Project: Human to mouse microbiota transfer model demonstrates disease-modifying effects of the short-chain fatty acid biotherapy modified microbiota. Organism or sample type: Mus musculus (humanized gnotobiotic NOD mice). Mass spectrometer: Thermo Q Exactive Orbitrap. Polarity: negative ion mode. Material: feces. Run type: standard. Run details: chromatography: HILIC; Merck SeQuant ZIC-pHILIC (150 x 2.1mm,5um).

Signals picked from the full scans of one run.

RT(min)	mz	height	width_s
9.20	361.8701	6.2e4	18
9.20	185.0453	3.5e4	13
9.20	147.0303	3.4e4	21
9.20	272.0183	3.4e4	37
9.20	294.9206	3.3e4	8
9.22	522.8053	1.3e5	68
9.22	377.9826	1.1e5	70
9.22	483.9464	6.2e4	57
9.22	145.5260	5.6e4	18
9.22	313.9088	4.4e4	8
9.22	523.9386	4.3e4	25
9.24	393.2002	5.5e4	28
9.24	414.8493	5.3e4	9
9.24	418.8401	4.3e4	13
9.24	230.9360	3.7e4	36
9.24	481.8427	3.7e4	34
9.24	236.0048	3.5e4	48
9.24	163.0618	3.0e4	23
9.25	116.9284	1.2e5	4
9.25	134.0472	5.4e4	15
9.25	154.9475	5.3e4	31
9.25	373.2239	4.6e4	51
9.25	125.0354	4.4e4	6
9.25	223.7981	3.2e4	110
9.25	140.9658	3.1e4	38
9.27	293.0626	1.0e5	25
9.27	253.0324	4.2e4	14
9.27	563.3105	3.8e4	9
9.28	195.0856	4.6e4	6
9.28	668.7619	3.5e4	8
9.28	170.1015	3.5e4	61
9.28	432.8151	3.4e4	66
9.30	336.8964	5.4e4	67
9.30	314.0414	4.9e4	25
9.30	191.0404	4.5e4	28
9.30	248.9730	3.0e4	28
9.31	227.0924	3.8e4	17
9.35	363.8595	3.0e4	45
9.36	100.9923	3.3e4	8
9.42	531.8093	3.3e4	42
